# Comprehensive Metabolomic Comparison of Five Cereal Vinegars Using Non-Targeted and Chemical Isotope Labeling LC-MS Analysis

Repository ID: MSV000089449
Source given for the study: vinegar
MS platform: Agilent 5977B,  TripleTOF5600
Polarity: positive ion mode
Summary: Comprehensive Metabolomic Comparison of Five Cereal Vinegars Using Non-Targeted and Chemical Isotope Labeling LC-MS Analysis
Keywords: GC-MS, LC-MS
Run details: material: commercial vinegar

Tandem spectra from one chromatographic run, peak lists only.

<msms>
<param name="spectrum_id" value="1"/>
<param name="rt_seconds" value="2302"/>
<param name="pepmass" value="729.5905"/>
<mz>729.5862 453.1703 256.8178</mz>
<int>100.0 30.3 3.8</int>
</msms>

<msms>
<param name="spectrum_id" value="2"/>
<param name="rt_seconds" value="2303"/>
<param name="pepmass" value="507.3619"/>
<mz>507.3385 507.1921 507.3876 507.3161</mz>
<int>100.0 19.7 14.7 4.9</int>
</msms>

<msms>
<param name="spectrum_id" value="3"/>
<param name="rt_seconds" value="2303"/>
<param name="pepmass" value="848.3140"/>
<mz>221.0817 281.0495 295.0944 147.0630 443.1411 223.0800 207.0259 222.0912 283.0563 430.6971 297.1082 296.1068 207.0385 371.1128</mz>
<int>100.0 69.9 54.6 34.7 32.3 27.4 22.2 21.5 21.5 21.2 13.2 13.2 11.4 9.8</int>
</msms>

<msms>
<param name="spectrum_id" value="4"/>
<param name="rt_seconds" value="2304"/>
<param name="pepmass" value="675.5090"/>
<mz>675.5165 523.4537 254.8327 95.0884 419.2740 219.2237</mz>
<int>100.0 4.4 3.1 1.4 1.0 0.7</int>
</msms>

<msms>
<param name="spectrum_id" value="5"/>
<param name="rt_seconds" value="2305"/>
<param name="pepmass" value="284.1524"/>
<mz>82.9420 73.0300 80.9519 239.1623 60.0847</mz>
<int>100.0 65.1 61.7 42.4 10.6</int>
</msms>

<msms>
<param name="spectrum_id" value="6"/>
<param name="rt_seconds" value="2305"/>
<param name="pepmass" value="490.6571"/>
<mz>256.8229 140.9026 196.8608 198.8728 82.9449 80.9513</mz>
<int>100.0 58.1 51.5 34.5 22.3 11.0</int>
</msms>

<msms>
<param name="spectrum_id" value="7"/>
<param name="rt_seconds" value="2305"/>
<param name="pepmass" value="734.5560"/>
<mz>72.0791</mz>
<int>100.0</int>
</msms>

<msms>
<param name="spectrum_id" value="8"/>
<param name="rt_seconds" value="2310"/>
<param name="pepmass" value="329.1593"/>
<mz>98.9862 174.9956 80.9749 176.9930 176.9780</mz>
<int>100.0 20.7 17.6 8.2 4.1</int>
</msms>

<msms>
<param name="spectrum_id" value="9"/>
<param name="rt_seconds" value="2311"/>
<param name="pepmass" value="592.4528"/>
<mz>82.9493</mz>
<int>100.0</int>
</msms>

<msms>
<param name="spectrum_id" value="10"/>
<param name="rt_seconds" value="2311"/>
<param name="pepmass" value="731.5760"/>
<mz>457.7961</mz>
<int>100.0</int>
</msms>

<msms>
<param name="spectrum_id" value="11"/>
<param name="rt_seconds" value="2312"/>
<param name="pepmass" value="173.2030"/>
<mz>71.0643 103.0325 76.0240 158.0553 69.0486 55.0317 90.9024 70.0537 72.9914</mz>
<int>100.0 99.5 82.4 26.4 23.3 20.8 20.0 11.7 6.0</int>
</msms>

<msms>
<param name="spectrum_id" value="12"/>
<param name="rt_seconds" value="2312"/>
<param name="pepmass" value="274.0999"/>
<mz>201.0478 256.2611 173.0519 183.0283 128.0636 88.0791 106.0879 77.0407 57.0742 70.0718 171.0369 154.0863 71.0907 230.2398</mz>
<int>100.0 36.1 13.6 10.0 7.1 6.9 6.7 6.5 5.4 5.2 4.3 2.7 1.8 1.7</int>
</msms>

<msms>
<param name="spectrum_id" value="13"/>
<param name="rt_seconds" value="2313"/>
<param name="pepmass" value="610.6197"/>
<mz>355.0659 400.9821 565.5607 281.0537 565.5847 267.0021 174.0138 310.3001 221.0823 309.3220 282.2838 250.9665 221.1060 326.9621</mz>
<int>100.0 38.3 29.2 20.6 14.6 13.4 12.6 12.0 10.2 9.6 6.9 6.5 6.1 2.5</int>
</msms>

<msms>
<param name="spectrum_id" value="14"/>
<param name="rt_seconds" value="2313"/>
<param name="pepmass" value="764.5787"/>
<mz>467.3524 256.8255</mz>
<int>100.0 74.2</int>
</msms>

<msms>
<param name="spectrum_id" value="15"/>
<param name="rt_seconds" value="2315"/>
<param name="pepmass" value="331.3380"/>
<mz>98.9826 188.0240 80.9505 295.0899</mz>
<int>100.0 23.8 20.8 9.9</int>
</msms>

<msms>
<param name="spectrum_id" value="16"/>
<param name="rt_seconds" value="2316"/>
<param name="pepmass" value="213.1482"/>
<mz>196.0866 197.0940 211.0996 194.0767 169.0715 179.0570 146.0840 213.1442 92.0518</mz>
<int>100.0 66.4 39.7 19.7 15.5 11.9 9.0 6.5 2.9</int>
</msms>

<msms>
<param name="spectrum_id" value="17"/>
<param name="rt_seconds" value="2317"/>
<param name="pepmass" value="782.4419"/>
<mz>782.4520 666.4934 666.5217 432.6784 198.8675 314.7698 254.8239 196.8621 258.8059 256.8272 198.8501 196.8720</mz>
<int>100.0 34.0 25.5 20.6 13.9 11.7 10.5 9.2 8.2 5.3 4.6 4.6</int>
</msms>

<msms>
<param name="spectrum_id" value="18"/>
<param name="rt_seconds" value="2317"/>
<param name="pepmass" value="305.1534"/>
<mz>305.1516 213.2425 91.0543 92.0596 212.2253 212.2374 58.0703 58.0652</mz>
<int>100.0 88.3 82.2 60.5 36.9 24.5 8.3 4.3</int>
</msms>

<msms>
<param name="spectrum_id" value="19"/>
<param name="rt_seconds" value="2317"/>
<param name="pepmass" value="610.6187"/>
<mz>355.0703 565.5520 565.5776 310.3066 282.2815 221.0864 266.9973 309.3315 400.9960 267.0093 400.9806 174.0115 281.0638 356.0819</mz>
<int>100.0 50.4 41.6 32.8 27.1 26.9 25.2 21.0 14.5 13.0 10.9 9.4 7.8 7.4</int>
</msms>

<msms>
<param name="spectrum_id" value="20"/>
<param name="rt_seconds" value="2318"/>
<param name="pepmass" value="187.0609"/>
<mz>100.9540 59.9322 159.0716 116.9523 128.9601 60.9387 101.9670 145.9527 104.9368 103.0314 87.9390 117.9562 86.9456</mz>
<int>100.0 72.8 31.6 27.1 19.0 17.4 16.9 13.5 8.6 8.5 7.8 6.0 5.2</int>
</msms>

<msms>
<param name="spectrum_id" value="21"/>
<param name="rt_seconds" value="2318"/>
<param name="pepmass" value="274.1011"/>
<mz>201.0484 256.2625 70.0670 77.0403 88.0755 57.0735 171.0355 173.0534 128.0577 102.0903 106.0826 256.1557 230.2433 183.0322</mz>
<int>100.0 31.3 14.6 9.7 9.6 9.5 8.4 5.4 4.6 4.4 3.9 2.8 2.7 2.4</int>
</msms>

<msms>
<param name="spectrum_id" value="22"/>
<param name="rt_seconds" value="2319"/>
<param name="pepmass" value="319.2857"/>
<mz>319.2900 201.0361 275.2904 237.1185</mz>
<int>100.0 20.3 11.9 11.0</int>
</msms>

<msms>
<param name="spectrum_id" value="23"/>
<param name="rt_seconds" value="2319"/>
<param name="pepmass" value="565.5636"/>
<mz>310.3096 282.2770 565.5565 327.3343 309.3259 281.3007 299.3105 309.3386 281.2822 442.8155</mz>
<int>100.0 65.9 56.2 23.5 23.2 21.4 10.9 8.6 6.2 3.3</int>
</msms>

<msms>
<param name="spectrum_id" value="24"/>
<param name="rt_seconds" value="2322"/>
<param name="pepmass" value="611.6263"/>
<mz>356.0727 566.5556 355.0783 355.0446 401.9773 311.3077 282.2780 266.9953 283.2854 566.5854 357.0628 355.0661</mz>
<int>100.0 77.6 38.4 30.7 21.8 21.6 18.3 15.5 13.7 12.9 7.7 5.1</int>
</msms>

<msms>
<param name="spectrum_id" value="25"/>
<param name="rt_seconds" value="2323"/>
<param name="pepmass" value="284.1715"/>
<mz>80.9480 107.9671 80.9550 133.0821 89.0637 82.9480</mz>
<int>100.0 67.9 58.8 50.3 41.1 19.9</int>
</msms>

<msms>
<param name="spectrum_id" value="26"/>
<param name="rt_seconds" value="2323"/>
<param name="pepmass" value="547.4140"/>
<mz>305.1380 193.0128 304.1600 323.1457 71.0857 530.3773 57.0745</mz>
<int>100.0 52.1 15.2 5.9 4.6 2.5 2.5</int>
</msms>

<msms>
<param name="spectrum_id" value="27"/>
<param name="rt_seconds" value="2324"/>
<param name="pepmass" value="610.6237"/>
<mz>565.5662 355.0707 282.2794 310.3112 266.9990 221.0849 400.9915 577.1379 309.3292 281.2962 281.0509 299.2990 327.3430 356.0663</mz>
<int>100.0 71.5 43.1 37.1 23.4 22.4 20.5 13.2 12.0 11.2 10.7 9.4 7.7 5.0</int>
</msms>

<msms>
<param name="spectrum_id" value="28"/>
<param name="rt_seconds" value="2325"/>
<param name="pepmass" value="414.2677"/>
<mz>279.0909 288.1650 396.3987 271.1429 93.0593 80.9481 302.1429 55.0568</mz>
<int>100.0 81.3 71.5 59.1 46.2 43.1 20.8 17.8</int>
</msms>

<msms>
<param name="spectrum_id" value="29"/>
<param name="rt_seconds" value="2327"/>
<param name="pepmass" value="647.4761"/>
<mz>647.4824 645.4564</mz>
<int>100.0 3.2</int>
</msms>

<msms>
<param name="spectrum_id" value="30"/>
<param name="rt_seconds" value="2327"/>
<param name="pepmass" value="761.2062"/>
<mz>761.1989 341.0050 281.0547 431.0999 356.0585 208.0293 267.0108 221.0872 282.0647 371.1317 506.1262 418.0321 355.0767 356.0800</mz>
<int>100.0 37.2 37.1 25.9 23.4 22.5 19.7 18.0 16.9 15.5 13.6 12.4 11.8 11.4</int>
</msms>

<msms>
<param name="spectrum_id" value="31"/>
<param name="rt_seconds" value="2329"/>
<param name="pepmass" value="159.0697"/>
<mz>57.9375 72.0448 98.9605 57.0478 69.0066 144.0697 114.0641 86.1027 116.0639 114.0742 76.0220 116.0525 78.0378 60.0447</mz>
<int>100.0 45.8 34.8 29.8 19.4 19.3 18.7 10.8 9.4 9.4 7.6 6.3 5.2 4.5</int>
</msms>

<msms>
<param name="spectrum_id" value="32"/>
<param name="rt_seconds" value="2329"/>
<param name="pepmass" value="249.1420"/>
<mz>207.1183 231.1208 125.0926 59.0513 128.0614 124.0921 231.1401 81.0427 73.0649 213.1398 171.1125</mz>
<int>100.0 60.4 44.4 34.3 33.7 33.2 30.2 26.8 25.5 14.5 13.0</int>
</msms>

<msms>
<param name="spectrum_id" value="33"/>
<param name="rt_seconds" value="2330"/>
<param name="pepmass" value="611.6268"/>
<mz>566.5724 356.0699 221.0869 311.3176 355.0691 266.9968 282.2873 310.3186 283.2813 310.3011 401.9844 147.0629 281.0518 299.3049</mz>
<int>100.0 51.3 37.3 34.9 29.9 24.2 19.0 18.7 15.5 14.3 11.3 10.3 10.1 9.8</int>
</msms>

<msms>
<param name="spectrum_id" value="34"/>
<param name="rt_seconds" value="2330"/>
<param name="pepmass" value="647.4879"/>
<mz>517.3477 517.4022 517.4536 495.4470 419.2853 397.3067 80.9506</mz>
<int>100.0 100.0 100.0 65.2 30.0 29.2 26.4</int>
</msms>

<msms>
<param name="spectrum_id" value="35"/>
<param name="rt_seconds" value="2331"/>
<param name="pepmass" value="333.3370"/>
<mz>91.0549 240.2658 273.2523 80.9489 190.0441 98.9864</mz>
<int>100.0 73.8 61.0 49.8 16.4 11.8</int>
</msms>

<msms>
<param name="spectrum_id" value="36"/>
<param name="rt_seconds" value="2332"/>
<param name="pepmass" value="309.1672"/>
<mz>59.0529 80.9499 291.1664 107.9734 309.1661 151.0881 149.0300 82.9481 79.0554</mz>
<int>100.0 80.4 40.9 33.2 28.1 19.6 9.7 7.3 7.1</int>
</msms>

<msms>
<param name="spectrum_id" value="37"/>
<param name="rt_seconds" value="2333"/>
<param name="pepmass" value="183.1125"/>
<mz>98.9853 115.0536 168.0615 128.0464 140.0557 166.0600 154.0638 141.0585 80.9741 181.0729 89.0425 142.0635 96.0515 77.0431</mz>
<int>100.0 96.0 59.6 36.4 29.8 29.6 28.5 27.3 22.8 18.6 17.4 16.4 13.5 12.1</int>
</msms>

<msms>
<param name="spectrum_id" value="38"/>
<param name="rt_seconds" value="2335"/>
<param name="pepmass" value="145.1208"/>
<mz>62.9307 103.9552 57.9396 78.0472 72.0471 62.9352 85.0284 77.0418</mz>
<int>100.0 99.9 42.6 37.1 35.7 33.3 25.8 12.3</int>
</msms>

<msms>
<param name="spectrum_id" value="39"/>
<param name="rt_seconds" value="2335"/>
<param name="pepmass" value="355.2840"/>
<mz>165.0765 266.9993 250.9812 166.0715 152.0674 242.1122 254.8674 179.0917 82.9468</mz>
<int>100.0 71.9 49.4 40.2 38.4 36.3 12.4 10.4 7.1</int>
</msms>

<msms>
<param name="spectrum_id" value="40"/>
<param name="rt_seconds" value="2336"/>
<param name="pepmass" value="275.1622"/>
<mz>202.0466 257.2709 201.0427 173.0536 106.0841 102.0973</mz>
<int>100.0 37.8 14.9 13.8 5.4 5.3</int>
</msms>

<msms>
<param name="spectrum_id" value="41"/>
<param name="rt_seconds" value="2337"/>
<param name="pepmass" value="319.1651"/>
<mz>319.1664 213.1065 82.9459 278.1439 201.0491 236.1101 261.1325 80.9470 261.1163 237.1147 212.1130 174.0163 71.0875 261.1053</mz>
<int>100.0 14.0 9.9 9.2 7.1 7.0 6.7 6.6 5.2 4.2 4.0 3.6 3.1 3.0</int>
</msms>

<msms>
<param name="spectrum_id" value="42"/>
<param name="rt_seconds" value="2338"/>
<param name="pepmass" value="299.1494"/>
<mz>147.1134</mz>
<int>100.0</int>
</msms>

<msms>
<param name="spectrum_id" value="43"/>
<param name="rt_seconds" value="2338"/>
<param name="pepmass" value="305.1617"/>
<mz>213.2418 92.0548 91.0519 212.2332 58.0708 79.0537 107.9646 91.0591</mz>
<int>100.0 81.8 63.6 55.5 38.6 20.3 15.8 11.3</int>
</msms>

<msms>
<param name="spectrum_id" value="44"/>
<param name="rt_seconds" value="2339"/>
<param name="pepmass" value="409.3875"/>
<mz>409.3855 109.1018 107.0916 105.0698 145.1047 67.0601</mz>
<int>100.0 8.4 8.3 8.2 6.4 4.4</int>
</msms>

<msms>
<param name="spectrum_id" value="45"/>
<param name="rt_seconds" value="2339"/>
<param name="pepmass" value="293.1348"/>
<mz>91.0555 201.0471 149.0289 65.0429 154.0742 275.2050 95.0540</mz>
<int>100.0 28.7 22.9 18.6 14.3 9.6 8.5</int>
</msms>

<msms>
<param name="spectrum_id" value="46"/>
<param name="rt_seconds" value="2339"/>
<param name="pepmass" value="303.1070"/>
<mz>285.3028 303.1096 184.9846 241.2831 201.0851 70.0649</mz>
<int>100.0 92.7 46.8 34.5 31.5 6.2</int>
</msms>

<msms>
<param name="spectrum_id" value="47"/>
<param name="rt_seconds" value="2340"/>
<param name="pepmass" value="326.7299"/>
<mz>98.9854 152.0598 153.0689 251.0529 168.0526 215.0280 80.9735 174.9917 77.0393 250.9914 59.0526 175.1364 55.0583</mz>
<int>100.0 41.3 32.2 31.8 31.6 21.0 11.0 10.6 5.3 3.2 3.1 2.7 1.5</int>
</msms>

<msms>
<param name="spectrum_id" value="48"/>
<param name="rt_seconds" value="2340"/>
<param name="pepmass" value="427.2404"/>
<mz>185.1158 121.1025 139.1135 167.1054 69.0726 139.1183 57.0742 149.0971 139.1084</mz>
<int>100.0 20.9 14.6 10.2 4.9 4.6 4.5 2.4 2.3</int>
</msms>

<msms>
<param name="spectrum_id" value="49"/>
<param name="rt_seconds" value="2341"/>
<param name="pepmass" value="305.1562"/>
<mz>213.2453 91.0564 212.2406 92.0573 305.1517 91.0499 65.0422</mz>
<int>100.0 63.9 42.8 23.7 20.5 20.2 14.2</int>
</msms>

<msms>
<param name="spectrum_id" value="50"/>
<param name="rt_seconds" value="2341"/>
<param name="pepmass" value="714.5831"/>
<mz>441.3351 469.3546 523.4840 213.1070 426.3238 714.5897 455.3570 441.3128 258.8188</mz>
<int>100.0 88.4 42.1 26.9 25.4 16.4 13.1 12.9 9.9</int>
</msms>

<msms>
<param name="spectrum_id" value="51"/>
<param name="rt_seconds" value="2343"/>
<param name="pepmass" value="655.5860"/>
<mz>655.5789 637.5676 282.2828 399.3150 74.0611</mz>
<int>100.0 11.4 7.6 4.5 1.9</int>
</msms>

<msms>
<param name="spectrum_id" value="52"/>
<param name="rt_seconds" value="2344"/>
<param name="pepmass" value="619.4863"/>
<mz>619.4899 573.4798 258.8177 467.4112 198.8579 447.3579 82.9499 80.9467 196.8668</mz>
<int>100.0 11.7 7.9 5.3 5.2 2.6 2.2 2.2 1.7</int>
</msms>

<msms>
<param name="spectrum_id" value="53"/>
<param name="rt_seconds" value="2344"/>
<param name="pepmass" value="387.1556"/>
<mz>57.0691</mz>
<int>100.0</int>
</msms>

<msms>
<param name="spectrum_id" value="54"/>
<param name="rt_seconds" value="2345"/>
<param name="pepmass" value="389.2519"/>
<mz>356.0661 268.0007 267.0037 250.9676 249.9905 251.9742 282.0503 73.0496 372.1040 251.9574 223.9418 74.0488 248.9847 129.0535</mz>
<int>100.0 78.9 45.8 41.7 27.9 21.1 19.0 18.0 15.6 15.4 12.1 10.3 9.2 1.7</int>
</msms>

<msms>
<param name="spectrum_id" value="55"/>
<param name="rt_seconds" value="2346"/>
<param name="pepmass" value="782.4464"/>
<mz>782.4562 666.5450 432.7050 256.8207 606.5665 548.5989 664.5053 664.5429 608.5633 490.6698 254.8220 550.5707 492.6566 430.6954</mz>
<int>100.0 79.1 53.1 51.2 37.7 35.9 29.6 29.6 25.2 22.6 18.3 18.0 17.0 15.9</int>
</msms>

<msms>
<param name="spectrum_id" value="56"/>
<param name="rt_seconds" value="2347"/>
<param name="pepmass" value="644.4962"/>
<mz>644.4870 196.8560 399.2756 459.2941 89.0601 115.0400 459.2750 627.4682 388.6817</mz>
<int>100.0 28.3 24.2 17.3 15.2 13.0 13.0 10.1 8.0</int>
</msms>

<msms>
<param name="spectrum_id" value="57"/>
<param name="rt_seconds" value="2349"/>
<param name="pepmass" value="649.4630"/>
<mz>649.4662 254.8224 264.2792 269.2569</mz>
<int>100.0 5.7 3.9 2.0</int>
</msms>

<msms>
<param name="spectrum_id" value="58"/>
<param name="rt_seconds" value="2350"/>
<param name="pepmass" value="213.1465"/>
<mz>196.0863 211.0955 197.0908 169.0744 210.0901 194.0784 152.0480 179.0671 168.0656 142.0525 181.0681 118.0681 195.0697 68.0495</mz>
<int>100.0 80.7 50.4 14.0 13.2 12.6 9.3 7.8 7.3 5.6 5.1 4.1 4.0 3.9</int>
</msms>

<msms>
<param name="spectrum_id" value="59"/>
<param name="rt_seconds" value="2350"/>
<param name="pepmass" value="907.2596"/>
<mz>907.2548 429.0807 430.0766 355.0531 196.8719 282.0495</mz>
<int>100.0 53.9 40.5 18.4 18.3 5.5</int>
</msms>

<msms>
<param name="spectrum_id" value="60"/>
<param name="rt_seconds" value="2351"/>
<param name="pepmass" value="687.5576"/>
<mz>432.0831 281.0404 344.0148 343.0104 687.5573 356.0793 341.0139 147.0646 342.0200 222.0787 430.1140 73.0456 80.9490</mz>
<int>100.0 92.2 89.3 82.7 72.1 58.4 50.8 41.7 38.1 30.7 28.5 17.6 9.3</int>
</msms>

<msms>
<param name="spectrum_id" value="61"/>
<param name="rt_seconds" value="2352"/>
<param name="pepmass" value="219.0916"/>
<mz>201.1342 203.1386 219.0952 105.0669 85.0330 79.0545 147.0886 57.0729 156.1015 91.0506</mz>
<int>100.0 33.6 27.9 14.5 13.0 12.6 11.4 7.1 5.9 4.5</int>
</msms>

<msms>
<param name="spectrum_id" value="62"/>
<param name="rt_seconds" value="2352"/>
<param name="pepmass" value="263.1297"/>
<mz>109.0790 189.0745 177.9934 136.9728</mz>
<int>100.0 98.8 63.9 28.0</int>
</msms>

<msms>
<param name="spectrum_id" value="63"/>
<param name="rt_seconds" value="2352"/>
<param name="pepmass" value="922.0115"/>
<mz>789.9656</mz>
<int>100.0</int>
</msms>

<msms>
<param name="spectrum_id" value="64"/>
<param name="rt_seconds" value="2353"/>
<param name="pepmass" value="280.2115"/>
<mz>149.0231 150.0273 202.0486 201.0451 121.0265 171.0362 77.0405 65.0406 173.0513 122.0321 172.0358 174.0579 129.0639 134.0288</mz>
<int>100.0 97.8 73.8 45.5 10.8 9.7 8.4 8.1 8.0 7.9 7.0 6.3 5.4 4.9</int>
</msms>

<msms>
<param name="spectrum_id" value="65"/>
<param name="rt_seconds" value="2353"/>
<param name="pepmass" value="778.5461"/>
<mz>778.5416 662.4950 544.6158 254.8233 312.7730 80.9487 604.5847 576.4311</mz>
<int>100.0 23.8 13.5 7.4 6.1 3.1 2.8 2.8</int>
</msms>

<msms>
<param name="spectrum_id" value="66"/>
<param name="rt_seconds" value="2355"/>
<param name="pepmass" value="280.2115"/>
<mz>149.0236 150.0248 202.0499 201.0407 173.0562 121.0322 172.0423 174.0541 77.0406 122.0311 95.0051 93.0317 201.0541 122.0372</mz>
<int>100.0 94.4 67.1 21.4 11.3 10.1 9.2 8.5 8.5 7.7 6.8 6.8 6.1 6.0</int>
</msms>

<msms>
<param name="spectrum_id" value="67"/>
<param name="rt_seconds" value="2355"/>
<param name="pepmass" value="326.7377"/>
<mz>98.9842 152.0652 153.0664 215.0287 309.0615 80.9469 151.0538 168.0589 80.9750 174.9984 59.0503 91.0558 77.0442 90.9743</mz>
<int>100.0 32.5 31.6 23.8 16.3 10.3 9.1 7.5 6.7 6.3 5.7 5.3 5.0 3.5</int>
</msms>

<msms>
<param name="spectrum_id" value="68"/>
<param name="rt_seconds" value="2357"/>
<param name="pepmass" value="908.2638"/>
<mz>908.2541 341.0137 281.0478 532.6310 267.0049 355.0582 429.0746 297.0863 254.8202</mz>
<int>100.0 37.1 20.2 18.6 13.1 11.4 4.2 3.5 3.2</int>
</msms>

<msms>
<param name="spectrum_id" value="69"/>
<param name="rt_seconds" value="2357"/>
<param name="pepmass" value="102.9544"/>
<mz>58.0669 74.0959 72.0796 59.0685 55.0217</mz>
<int>100.0 14.7 11.5 7.2 3.3</int>
</msms>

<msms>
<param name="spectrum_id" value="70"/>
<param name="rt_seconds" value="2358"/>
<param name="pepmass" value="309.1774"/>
<mz>80.9531 107.9719 80.9456</mz>
<int>100.0 78.7 22.0</int>
</msms>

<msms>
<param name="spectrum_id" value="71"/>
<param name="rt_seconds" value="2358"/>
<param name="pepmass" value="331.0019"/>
<mz>98.9856 80.9481 80.9723 269.2917</mz>
<int>100.0 15.2 6.1 5.5</int>
</msms>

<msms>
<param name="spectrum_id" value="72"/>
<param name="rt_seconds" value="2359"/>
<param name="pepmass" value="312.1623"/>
<mz>222.0958 55.0605</mz>
<int>100.0 49.8</int>
</msms>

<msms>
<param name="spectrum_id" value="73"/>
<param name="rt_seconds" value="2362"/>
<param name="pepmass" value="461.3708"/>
<mz>120.0901 416.2204 119.0826 119.0899 282.1384 416.2423 149.0197 136.0832 135.0881 282.1586 117.0735 461.3745 135.0811 111.0400</mz>
<int>100.0 98.7 70.1 31.1 21.9 19.9 19.9 19.0 18.9 16.4 14.1 14.0 11.7 10.6</int>
</msms>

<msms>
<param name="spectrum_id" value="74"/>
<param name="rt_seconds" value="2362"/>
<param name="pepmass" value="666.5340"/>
<mz>666.5434 283.2694 311.2915 309.2853 80.9500</mz>
<int>100.0 7.3 6.6 3.3 2.5</int>
</msms>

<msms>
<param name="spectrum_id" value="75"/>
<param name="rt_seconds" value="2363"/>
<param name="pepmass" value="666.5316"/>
<mz>666.5400 620.4615 198.8659 283.2522</mz>
<int>100.0 9.9 4.2 1.7</int>
</msms>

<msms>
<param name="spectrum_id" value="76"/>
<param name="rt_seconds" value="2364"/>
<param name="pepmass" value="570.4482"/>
<mz>371.2270 133.0862 314.3400 227.1932</mz>
<int>100.0 20.0 10.2 8.7</int>
</msms>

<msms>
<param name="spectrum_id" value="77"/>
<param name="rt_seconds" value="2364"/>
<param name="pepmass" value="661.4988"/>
<mz>661.5026 284.2589</mz>
<int>100.0 2.5</int>
</msms>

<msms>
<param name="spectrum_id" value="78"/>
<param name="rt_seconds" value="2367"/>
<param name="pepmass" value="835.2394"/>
<mz>835.2435 356.0812 281.0516 777.5078 344.0300 147.0614 357.0746 356.0704</mz>
<int>100.0 18.9 10.3 8.6 8.6 7.5 2.9 2.9</int>
</msms>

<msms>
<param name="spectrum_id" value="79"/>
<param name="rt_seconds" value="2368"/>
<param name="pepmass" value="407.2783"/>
<mz>361.3287 407.2740 361.3080 71.0898</mz>
<int>100.0 12.1 9.7 6.7</int>
</msms>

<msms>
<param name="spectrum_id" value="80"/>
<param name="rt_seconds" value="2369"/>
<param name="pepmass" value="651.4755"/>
<mz>377.2373</mz>
<int>100.0</int>
</msms>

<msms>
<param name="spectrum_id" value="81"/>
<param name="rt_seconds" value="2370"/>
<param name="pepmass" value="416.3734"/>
<mz>119.0869 120.0903 171.1329 117.0734 147.0791 91.0525 327.9737 92.0565 80.9499</mz>
<int>100.0 78.6 28.4 15.6 13.1 6.9 6.5 3.5 3.2</int>
</msms>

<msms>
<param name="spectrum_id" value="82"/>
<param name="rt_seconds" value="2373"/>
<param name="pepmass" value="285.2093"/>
<mz>202.8628 217.0652 215.8823 93.0724 80.9487</mz>
<int>100.0 66.7 66.5 43.7 10.2</int>
</msms>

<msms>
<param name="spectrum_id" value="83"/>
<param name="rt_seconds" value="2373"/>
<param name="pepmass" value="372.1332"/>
<mz>268.0000 356.0807 251.9713 282.0573 250.9670 73.0474 355.1207 74.0483 149.0394 111.0391 89.0584 266.9922 266.0177 244.0464</mz>
<int>100.0 52.5 49.4 29.7 24.0 22.8 9.5 8.7 6.2 5.3 4.8 4.1 4.1 4.0</int>
</msms>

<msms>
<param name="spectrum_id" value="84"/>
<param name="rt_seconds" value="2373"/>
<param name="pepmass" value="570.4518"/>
<mz>371.2392 553.4308 177.1086</mz>
<int>100.0 81.4 23.0</int>
</msms>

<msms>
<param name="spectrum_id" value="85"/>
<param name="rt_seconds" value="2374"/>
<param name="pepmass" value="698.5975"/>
<mz>653.3954 698.5874 681.5082 425.3379 439.3463 119.0859 133.0618</mz>
<int>100.0 65.9 51.1 47.1 38.6 23.3 3.8</int>
</msms>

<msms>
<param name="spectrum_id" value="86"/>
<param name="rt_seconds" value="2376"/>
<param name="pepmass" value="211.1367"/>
<mz>168.0690 184.0817 182.0710 86.0968</mz>
<int>100.0 34.9 34.7 23.9</int>
</msms>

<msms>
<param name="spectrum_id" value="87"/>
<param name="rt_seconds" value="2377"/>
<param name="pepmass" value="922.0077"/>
<mz>922.0251 921.9876 922.2972 921.9532 922.3207</mz>
<int>100.0 46.7 23.3 20.6 2.9</int>
</msms>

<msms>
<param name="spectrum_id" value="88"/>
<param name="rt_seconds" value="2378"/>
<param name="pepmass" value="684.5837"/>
<mz>341.0239 341.0051 429.0778 429.0941 355.0635 684.5842 221.0859 207.0239 147.0652 282.2754 537.4861 281.0603 429.1095 429.1296</mz>
<int>100.0 75.3 69.2 64.1 62.9 43.5 27.7 26.6 26.1 19.4 16.1 15.5 14.4 14.4</int>
</msms>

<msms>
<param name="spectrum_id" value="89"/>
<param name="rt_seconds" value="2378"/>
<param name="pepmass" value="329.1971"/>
<mz>329.1964 98.9846 229.1065 80.9766 222.0841 176.9893</mz>
<int>100.0 76.1 20.0 11.4 11.2 5.0</int>
</msms>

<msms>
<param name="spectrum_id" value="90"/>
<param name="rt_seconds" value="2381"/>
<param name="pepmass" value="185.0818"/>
<mz>98.9617 57.9375 99.9712 114.9583 58.9473 115.9657 85.9424 74.9409 169.0805 102.9318 84.9405</mz>
<int>100.0 57.0 34.5 27.5 26.2 18.5 11.1 8.9 6.7 3.5 1.6</int>
</msms>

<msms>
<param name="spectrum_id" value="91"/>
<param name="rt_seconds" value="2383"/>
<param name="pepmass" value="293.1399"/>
<mz>91.0559 201.0445 183.0365 149.0215 209.1066 101.0603 173.0561 201.0537 65.0377 234.1096 215.0603 65.0434 95.0816 151.0342</mz>
<int>100.0 31.6 19.4 16.8 9.2 8.0 6.3 6.0 6.0 4.9 4.7 4.3 3.1 2.6</int>
</msms>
